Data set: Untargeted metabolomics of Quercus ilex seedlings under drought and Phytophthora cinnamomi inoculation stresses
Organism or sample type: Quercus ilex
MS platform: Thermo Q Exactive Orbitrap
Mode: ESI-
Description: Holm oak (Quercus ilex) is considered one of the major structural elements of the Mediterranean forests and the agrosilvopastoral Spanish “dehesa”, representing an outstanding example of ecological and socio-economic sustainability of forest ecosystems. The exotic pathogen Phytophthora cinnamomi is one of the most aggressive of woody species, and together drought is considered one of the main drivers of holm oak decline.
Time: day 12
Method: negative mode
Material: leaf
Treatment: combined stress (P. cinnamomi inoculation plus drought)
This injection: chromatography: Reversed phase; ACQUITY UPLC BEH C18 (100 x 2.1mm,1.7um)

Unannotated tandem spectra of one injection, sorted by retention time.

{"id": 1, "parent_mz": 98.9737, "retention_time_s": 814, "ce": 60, "mz": [78.959,80.963,81.953,98.974], "intensity": [3918,9999,939,1395]}

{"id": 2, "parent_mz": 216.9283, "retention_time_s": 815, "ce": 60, "mz": [78.959,96.960,96.970], "intensity": [9999,1709,4299]}

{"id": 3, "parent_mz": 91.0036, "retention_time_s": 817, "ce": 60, "mz": [70.219,76.611,84.842,88.519], "intensity": [9591,9999,8656,9149]}

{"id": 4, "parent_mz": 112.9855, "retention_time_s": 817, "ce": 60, "mz": [68.996,112.986], "intensity": [9999,283]}

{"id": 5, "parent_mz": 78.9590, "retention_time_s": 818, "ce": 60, "mz": [62.964,78.959], "intensity": [90,9999]}

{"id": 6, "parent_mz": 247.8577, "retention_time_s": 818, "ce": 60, "mz": [78.959,185.903,247.858], "intensity": [9999,881,7065]}

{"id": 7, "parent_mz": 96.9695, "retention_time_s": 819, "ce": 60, "mz": [78.959,96.970], "intensity": [9999,901]}

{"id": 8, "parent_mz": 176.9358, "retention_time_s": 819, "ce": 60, "mz": [78.959,158.925,176.936], "intensity": [9999,903,590]}

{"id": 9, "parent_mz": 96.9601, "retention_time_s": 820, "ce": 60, "mz": [78.959,96.960], "intensity": [9999,979]}

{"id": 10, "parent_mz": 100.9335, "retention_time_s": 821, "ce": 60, "mz": [59.014,73.030,83.931,100.934], "intensity": [436,856,1841,9999]}

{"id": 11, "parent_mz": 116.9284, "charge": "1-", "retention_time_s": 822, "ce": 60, "mz": [99.926,116.929], "intensity": [9242,9999]}

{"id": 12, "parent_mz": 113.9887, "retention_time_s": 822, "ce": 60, "mz": [68.996,69.999,113.989], "intensity": [9999,9198,497]}

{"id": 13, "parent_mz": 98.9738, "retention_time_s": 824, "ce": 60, "mz": [78.959,80.963,81.953,98.974], "intensity": [3737,9999,1289,1158]}

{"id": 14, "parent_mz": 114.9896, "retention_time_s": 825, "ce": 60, "mz": [68.996,69.999,78.959,97.931,114.990], "intensity": [9999,332,831,2170,233]}

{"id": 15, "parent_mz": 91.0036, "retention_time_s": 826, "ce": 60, "mz": [53.875,56.782,57.087,57.613,58.010,76.947], "intensity": [9069,8520,7862,9001,8168,9999]}

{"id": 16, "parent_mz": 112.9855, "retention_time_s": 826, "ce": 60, "mz": [68.996,112.986], "intensity": [9999,239]}

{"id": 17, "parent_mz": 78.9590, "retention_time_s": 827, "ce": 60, "mz": [62.964,78.959], "intensity": [80,9999]}

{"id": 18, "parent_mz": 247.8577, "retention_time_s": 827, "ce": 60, "mz": [78.959,185.903,247.858], "intensity": [9999,1065,7055]}

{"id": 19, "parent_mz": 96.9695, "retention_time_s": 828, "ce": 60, "mz": [78.959,79.957,96.970], "intensity": [9999,208,783]}

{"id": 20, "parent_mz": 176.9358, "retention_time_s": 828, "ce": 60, "mz": [78.959,158.925,176.936], "intensity": [9999,795,612]}

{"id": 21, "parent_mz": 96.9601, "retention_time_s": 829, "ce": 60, "mz": [78.959,96.960], "intensity": [9999,1093]}

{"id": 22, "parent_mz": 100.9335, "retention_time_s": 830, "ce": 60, "mz": [59.014,71.014,73.029,83.931,100.934], "intensity": [307,189,723,1958,9999]}

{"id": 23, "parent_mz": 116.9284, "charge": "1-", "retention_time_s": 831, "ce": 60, "mz": [99.926,116.929], "intensity": [8944,9999]}

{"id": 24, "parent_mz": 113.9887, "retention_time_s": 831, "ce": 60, "mz": [68.996,69.999,113.989], "intensity": [9999,9667,446]}

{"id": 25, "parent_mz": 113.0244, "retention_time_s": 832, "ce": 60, "mz": [68.996], "intensity": [9999]}

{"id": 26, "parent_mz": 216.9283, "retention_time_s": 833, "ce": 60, "mz": [78.959,96.960,96.970], "intensity": [9999,2331,4445]}

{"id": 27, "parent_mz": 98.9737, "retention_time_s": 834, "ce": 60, "mz": [78.959,80.963,81.953,98.974], "intensity": [3593,9999,1380,1166]}

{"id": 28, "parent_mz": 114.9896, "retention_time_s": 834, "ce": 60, "mz": [68.996,69.999,78.959,97.931,114.990], "intensity": [9999,279,893,3005,405]}

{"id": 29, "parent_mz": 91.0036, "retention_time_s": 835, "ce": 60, "mz": [62.170,77.864,78.321,80.695,86.619], "intensity": [8593,8681,8136,7873,9999]}

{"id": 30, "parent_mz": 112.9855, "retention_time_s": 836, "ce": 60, "mz": [68.996,112.986], "intensity": [9999,259]}
